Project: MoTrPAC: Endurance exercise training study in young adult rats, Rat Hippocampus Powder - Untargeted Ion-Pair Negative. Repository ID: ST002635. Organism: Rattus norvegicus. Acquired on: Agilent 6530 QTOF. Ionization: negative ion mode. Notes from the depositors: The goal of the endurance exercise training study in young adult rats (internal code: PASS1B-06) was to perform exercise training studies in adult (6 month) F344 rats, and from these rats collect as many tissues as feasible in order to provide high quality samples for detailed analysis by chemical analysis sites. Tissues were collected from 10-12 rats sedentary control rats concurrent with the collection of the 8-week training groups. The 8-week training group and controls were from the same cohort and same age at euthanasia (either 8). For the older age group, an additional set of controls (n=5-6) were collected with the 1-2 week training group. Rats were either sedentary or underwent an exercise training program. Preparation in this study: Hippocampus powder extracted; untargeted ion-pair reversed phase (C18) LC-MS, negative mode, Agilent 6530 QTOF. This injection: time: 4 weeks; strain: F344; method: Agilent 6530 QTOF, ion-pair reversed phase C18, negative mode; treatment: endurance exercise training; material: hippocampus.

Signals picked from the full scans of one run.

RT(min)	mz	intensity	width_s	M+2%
8.66	535.019	2.0e3	10	-
8.66	822.061	1.6e3	8	-
8.66	611.005	1.2e3	11	-
8.66	937.090	1.2e3	5	-
8.66	879.039	1.1e3	6	-
8.68	982.017	1.2e3	40	-
8.68	975.131	1.2e3	5	-
8.68	1191.106	1.2e3	8	-
8.69	533.238	1.8e3	7	-
8.71	560.258	3.7e3	7	-
8.73	970.034	1.5e3	9	-
8.73	600.989	1.3e3	13	-
8.73	617.021	1.1e3	11	-
8.76	506.155	3.1e3	8	-
8.76	666.319	2.9e3	13	-
8.76	306.076	1.4e3	7	-
8.76	875.201	1.1e3	8	-
8.77	130.945	1.7e3	12	-
8.77	463.010	1.2e3	9	-
8.79	493.243	2.2e3	5	34
8.81	457.266	1.7e3	8	-
8.84	710.345	2.8e3	7	-
8.84	707.371	1.7e3	8	-
8.84	381.009	1.1e3	20	-
8.89	462.067	3.6e3	5	-
8.91	484.048	2.5e3	6	-
8.91	252.996	1.7e3	4	-
8.91	199.981	1.2e3	7	-
8.92	115.004	5.9e3	9	-
8.92	645.334	3.3e3	7	-
8.96	557.281	2.8e3	5	-
8.96	629.339	2.6e3	6	-
8.96	675.109	1.4e3	6	-
8.96	732.344	1.2e3	5	-
8.97	328.046	3.1e3	6	-
8.97	577.263	2.3e3	7	29
8.99	962.182	5.0e3	4	-
8.99	506.157	4.5e3	4	-
8.99	1002.171	3.8e3	11	22
8.99	996.175	1.6e3	9	-
8.99	871.177	1.5e3	8	-
8.99	541.288	1.2e3	5	-
9.01	677.091	2.5e3	4	-
9.01	306.077	2.4e3	6	-
9.01	844.360	2.2e3	10	-
9.01	974.204	1.9e3	11	-
9.01	1101.743	1.5e3	8	-
9.01	753.084	1.4e3	13	-
9.01	651.095	1.2e3	9	-
9.02	711.070	5.6e3	9	26
9.02	649.094	4.9e3	12	-
9.02	641.213	2.2e3	5	-
9.02	740.085	1.8e3	14	-
9.04	652.171	4.4e3	8	-
9.04	733.049	1.2e3	12	-
9.04	939.196	1.1e3	10	-
9.06	261.073	3.7e3	6	-
9.06	667.063	3.6e3	11	-
9.06	1090.752	1.5e3	8	-
9.07	636.128	3.4e3	10	-
9.07	601.217	3.3e3	5	-
9.07	602.219	2.2e3	4	-
9.07	773.196	1.5e3	7	47
9.07	501.291	1.2e3	7	-
9.09	59.015	5.4e3	6	-
9.09	564.289	4.2e3	5	-
9.09	395.088	3.5e3	5	-
9.09	731.103	2.0e3	12	-
9.09	275.090	1.6e3	8	-
9.09	917.193	1.5e3	9	-
9.09	671.074	1.5e3	10	-
9.09	950.192	1.3e3	7	-
9.09	845.360	1.1e3	9	-
9.09	895.209	1.1e3	8	-
9.11	554.122	5.0e3	6	19
9.11	1007.241	3.1e3	7	40
9.11	247.058	2.4e3	6	-
9.11	669.060	1.7e3	11	-
9.11	589.345	1.7e3	6	-
9.11	881.192	1.6e3	7	-
9.11	650.096	1.5e3	12	-
9.11	802.312	1.3e3	10	-
9.11	609.129	1.1e3	6	-
9.12	903.173	1.5e3	7	-
9.14	1097.252	2.2e3	5	-
9.14	1029.221	2.0e3	8	42
9.14	734.066	1.7e3	5	-
9.14	1119.237	1.4e3	6	-
9.16	397.037	2.6e3	7	-
9.16	972.193	1.1e3	8	-
9.17	117.020	3.7e3	9	-
9.17	279.009	2.8e3	6	-
9.17	507.084	1.2e3	7	-
9.17	762.069	1.1e3	14	-
9.19	1038.021	3.5e3	9	-
9.19	391.021	1.7e3	4	-
9.19	938.198	1.3e3	5	-
9.19	1170.205	1.2e3	4	-
9.21	130.945	1.4e3	10	-
9.22	304.061	5.0e3	6	-
9.22	557.092	1.3e3	7	-
9.24	822.181	4.0e3	6	56
9.24	601.307	3.8e3	6	-
9.24	844.162	3.0e3	7	-
9.24	673.365	2.9e3	6	-
9.24	866.141	1.9e3	6	-
9.24	564.064	1.8e3	8	-
9.24	631.318	1.5e3	6	-
9.24	1144.368	1.4e3	4	-
9.26	754.370	3.2e3	9	-
9.26	818.329	2.0e3	4	-
9.26	621.289	1.9e3	6	-
9.26	623.287	1.3e3	5	-
9.26	768.128	1.3e3	10	-
9.27	846.158	5.3e3	4	-
9.27	842.423	2.8e3	7	-
9.27	585.312	2.2e3	6	-
9.27	322.044	1.9e3	6	-
9.27	931.131	1.6e3	4	-
9.27	379.161	1.2e3	4	-
9.29	795.423	3.6e3	8	14
9.29	717.125	2.8e3	5	-
9.29	720.100	2.7e3	4	-
9.29	960.201	2.6e3	5	-
9.29	815.106	2.1e3	6	-
9.29	868.138	2.0e3	5	-
9.29	236.024	1.7e3	7	-
9.29	783.093	1.6e3	5	-
9.29	839.449	1.6e3	7	-
9.29	711.107	1.4e3	6	-
9.29	982.184	1.2e3	5	-
9.29	805.077	1.2e3	4	-
9.31	711.031	2.8e3	5	-
9.31	837.089	2.4e3	4	22
9.31	581.293	2.1e3	5	-
9.31	798.065	1.6e3	6	-
9.31	751.395	1.4e3	10	-
9.31	714.084	1.3e3	6	-
9.31	973.114	1.2e3	6	-
9.32	1133.353	5.6e3	4	-
9.32	689.048	4.8e3	5	-
9.32	672.007	4.4e3	4	-
9.32	545.318	2.3e3	5	-
9.32	633.369	2.1e3	5	-
9.32	692.338	1.9e3	8	-
9.32	951.131	1.9e3	5	-
9.32	736.362	1.4e3	5	-
9.32	934.090	1.3e3	11	-
9.32	642.017	1.2e3	4	-
9.32	685.006	1.2e3	8	-
9.34	1175.066	4.6e3	8	17
9.34	1174.378	4.6e3	5	-
9.34	733.386	2.3e3	5	-
9.34	669.032	1.8e3	4	-
9.34	1197.046	1.4e3	7	-
9.36	133.015	2.9e3	4	-
9.36	1054.018	2.1e3	4	-
9.36	912.112	1.6e3	11	-
9.37	330.044	4.5e3	4	-
9.37	981.086	3.7e3	8	-
9.37	664.972	2.4e3	5	-
9.37	645.243	1.9e3	6	-
9.37	726.033	1.2e3	9	-
9.39	801.100	5.8e3	5	-
9.39	1177.196	1.9e3	7	-
9.39	405.143	1.7e3	4	-
9.39	997.098	1.3e3	10	-
9.41	568.056	1.8e3	7	-
9.41	643.116	1.4e3	9	-
9.42	819.072	2.7e3	9	-
9.42	994.118	2.4e3	7	26
9.42	580.057	2.2e3	12	-
9.42	823.083	1.7e3	7	-
9.42	614.130	1.6e3	5	-
9.42	837.045	1.2e3	7	-
9.44	975.118	1.6e3	10	-
9.44	130.051	1.6e3	13	-
9.44	729.264	1.2e3	7	-
9.44	522.107	1.1e3	9	-
9.46	1022.115	4.6e3	6	-
9.46	690.364	3.3e3	12	-
9.46	1016.095	2.1e3	11	30
9.46	953.137	2.1e3	6	-
9.46	931.162	2.0e3	5	-
9.46	890.136	1.6e3	6	-
9.46	732.067	1.4e3	7	-
9.46	506.058	1.3e3	11	-
9.46	1044.095	1.2e3	12	-
9.47	540.052	1.1e3	7	-
9.49	302.100	5.2e3	6	-
9.49	1095.043	3.8e3	14	-
9.49	499.130	2.8e3	7	-
9.49	742.113	2.5e3	8	-
9.49	759.112	1.6e3	8	-
9.49	88.041	1.4e3	10	-
9.51	284.089	1.4e3	6	-
9.52	584.066	5.7e3	7	-
9.52	521.106	4.0e3	12	-
9.52	1004.114	3.6e3	6	-
9.52	543.086	1.6e3	11	-
9.52	718.141	1.5e3	6	-
9.52	505.062	1.3e3	8	-
9.52	747.054	1.2e3	5	-
9.52	481.050	1.2e3	6	-
9.52	491.028	1.1e3	6	-
9.54	781.096	5.6e3	6	-
9.54	984.141	4.8e3	6	-
9.54	807.086	4.8e3	6	-
9.54	1028.108	2.9e3	6	26
9.54	415.036	2.8e3	8	-
9.54	1000.107	2.5e3	5	-
9.54	612.064	2.0e3	8	-
9.54	550.027	1.9e3	5	73
9.54	710.040	1.5e3	6	-
9.54	572.009	1.5e3	5	-
9.54	689.268	1.5e3	4	-
9.54	968.068	1.4e3	6	-
9.54	907.069	1.4e3	4	-
9.54	769.037	1.4e3	4	-
9.54	387.040	1.3e3	14	-
9.54	688.057	1.3e3	6	-
9.54	937.148	1.2e3	5	-
9.54	944.080	1.2e3	5	60
9.54	964.064	1.2e3	6	-
9.54	942.076	1.2e3	6	-
9.54	988.048	1.2e3	6	79
9.54	970.063	1.1e3	4	-
9.54	1185.077	1.1e3	5	-
9.56	1177.156	2.0e3	5	-
9.56	686.123	1.7e3	7	-
9.57	456.049	3.7e3	6	-
9.57	409.019	1.5e3	9	-
9.57	633.128	1.2e3	16	-
9.59	478.031	1.5e3	5	-
9.59	435.120	1.4e3	9	-
9.59	675.059	1.4e3	6	-
9.59	610.059	1.3e3	6	-
9.59	427.218	1.2e3	5	-
9.59	415.095	1.1e3	5	-
9.61	974.106	1.6e3	4	-
9.61	450.032	1.2e3	11	-
9.61	589.344	1.1e3	6	-
9.62	755.094	5.4e3	6	-
9.62	777.076	4.2e3	5	-
9.62	839.450	2.7e3	7	-
9.62	842.424	2.4e3	9	19
9.62	1170.398	2.3e3	4	-
9.62	1147.143	2.2e3	6	-
9.62	1169.128	1.9e3	5	-
9.62	905.129	1.3e3	9	-
9.62	961.080	1.1e3	9	-
9.62	1177.070	1.1e3	7	-
9.64	665.024	2.6e3	7	-
9.64	1183.080	2.2e3	4	-
9.64	673.364	2.2e3	6	-
9.64	682.128	1.9e3	14	-
9.64	662.049	1.8e3	6	-
9.64	1106.069	1.8e3	5	-
9.64	709.343	1.6e3	4	-
9.64	927.109	1.3e3	8	-
9.66	810.051	6.0e3	6	-
9.66	525.019	5.7e3	6	-
9.66	834.089	4.3e3	6	17
9.66	856.071	3.1e3	6	-
9.66	1084.089	2.7e3	4	30
9.66	811.054	2.6e3	6	-
9.66	832.032	1.9e3	6	-
9.66	228.996	1.7e3	7	-
9.66	905.124	1.3e3	8	-
9.66	1155.086	1.3e3	5	-
9.67	590.090	5.4e3	8	-
9.67	1045.050	4.7e3	7	17
9.67	1138.369	4.3e3	6	17
9.67	382.101	4.1e3	7	-
9.67	789.376	2.7e3	6	-
9.67	740.023	1.6e3	5	-
9.67	939.463	1.5e3	6	-
9.67	1067.033	1.3e3	4	-
9.67	840.451	1.2e3	11	-
9.67	483.039	1.1e3	5	-
9.69	672.020	5.1e3	7	-
9.69	135.030	4.3e3	7	-
9.69	718.040	3.5e3	6	-
9.69	694.005	2.8e3	5	-
9.69	138.971	2.1e3	6	-
9.69	968.043	1.8e3	6	-
9.69	687.051	1.8e3	8	-
9.69	275.018	1.7e3	6	-
9.69	1108.090	1.5e3	8	-
9.71	962.067	3.6e3	6	-
9.71	463.999	2.3e3	8	-
9.71	632.999	1.5e3	5	-
9.72	868.001	4.1e3	6	-
9.72	929.005	3.7e3	6	19
9.72	678.096	3.3e3	6	-
9.72	160.044	3.3e3	5	-
9.72	115.004	2.7e3	8	-
9.72	749.380	1.5e3	5	-
9.72	812.415	1.3e3	6	-
9.72	639.045	1.2e3	6	-
9.72	1098.128	1.1e3	8	-
9.74	1137.152	4.5e3	6	-
9.74	504.078	3.3e3	6	-
9.74	1159.133	2.8e3	7	-
9.74	824.414	2.7e3	6	-
9.74	526.995	2.7e3	8	-
9.74	1059.354	2.1e3	4	-
9.74	137.038	1.9e3	7	-
9.74	628.011	1.9e3	5	-
9.74	983.492	1.9e3	7	-
9.74	1181.111	1.6e3	5	-
9.74	806.997	1.6e3	6	-
9.74	393.007	1.5e3	5	-
9.74	649.992	1.4e3	5	-
9.74	679.377	1.3e3	5	-
9.76	716.109	4.4e3	12	20
9.76	821.439	2.8e3	7	-
9.76	184.986	2.1e3	6	-
9.76	771.416	2.1e3	6	-
9.76	633.370	1.6e3	6	-
9.76	678.013	1.3e3	4	-
9.76	708.143	1.1e3	5	-
9.77	539.984	3.5e3	4	-
9.77	1185.091	3.3e3	5	28
9.77	561.968	1.9e3	5	-
9.77	669.348	1.5e3	7	-
9.77	493.195	1.4e3	5	-
9.77	282.954	1.4e3	5	-
9.77	1182.398	1.4e3	5	-
9.77	928.062	1.3e3	5	-
9.77	1004.991	1.2e3	5	-
9.77	656.030	1.2e3	5	-
9.77	690.096	1.1e3	10	-
9.79	620.019	4.8e3	5	-
9.79	764.051	3.6e3	4	-
9.79	862.017	3.6e3	4	-
9.79	983.995	3.4e3	18	-
9.79	507.141	3.3e3	4	-
9.79	814.077	2.6e3	5	-
9.79	792.094	2.2e3	6	-
9.79	827.044	1.7e3	4	-
9.79	982.013	1.3e3	14	-
9.79	659.935	1.2e3	4	-
9.81	972.529	2.9e3	6	-
9.81	605.108	2.2e3	3	-
9.81	932.482	2.0e3	9	-
9.81	855.435	2.0e3	3	-
9.81	717.389	1.8e3	3	-
9.81	922.425	1.1e3	4	-
9.81	753.365	1.1e3	4	-
9.82	98.957	1.3e3	6	-
9.86	733.338	3.9e3	5	-
9.86	1048.006	3.4e3	6	-
9.86	1082.994	2.6e3	4	-
9.86	820.862	2.5e3	3	-
9.86	662.058	1.4e3	6	-
9.87	194.915	5.8e3	4	-
9.87	798.881	4.7e3	4	-
9.87	885.909	4.4e3	6	-
9.87	781.964	4.0e3	8	-
9.87	436.928	3.5e3	5	-
9.87	983.929	2.4e3	8	-
9.87	1160.836	2.3e3	5	-
9.87	641.162	2.0e3	5	-
9.87	907.891	1.5e3	7	-
9.87	1169.017	1.4e3	6	-
9.87	545.937	1.4e3	6	-
9.87	1041.981	1.3e3	5	-
9.87	1166.324	1.2e3	5	-
9.87	1121.934	1.1e3	7	-
9.89	1113.054	5.5e3	6	-
9.89	1062.874	5.3e3	7	16
9.89	523.956	4.5e3	7	-
9.89	722.901	3.0e3	8	-
9.89	684.957	1.9e3	6	-
9.89	863.927	1.9e3	4	-
9.89	736.312	1.6e3	8	-
9.89	1146.969	1.6e3	8	-
9.89	1143.906	1.5e3	10	-
9.89	865.407	1.4e3	8	-
9.89	686.005	1.4e3	8	-
9.89	1056.859	1.3e3	6	-
9.89	950.958	1.2e3	5	-
9.89	977.446	1.1e3	7	-
9.89	972.936	1.1e3	5	-
9.91	1018.914	5.7e3	6	-
9.91	719.964	4.3e3	7	-
9.91	868.383	1.9e3	7	-
9.91	713.326	1.2e3	7	-
9.91	1158.846	1.2e3	5	-
9.92	771.987	2.7e3	6	-
9.92	806.990	2.3e3	7	-
9.92	905.904	2.2e3	6	-
9.92	912.014	2.1e3	8	-
9.92	1034.056	2.1e3	8	-
9.92	1133.942	1.4e3	7	-
9.92	611.973	1.2e3	7	-
9.92	360.947	1.2e3	8	-
9.92	515.238	1.1e3	4	-
9.94	708.950	4.8e3	5	-
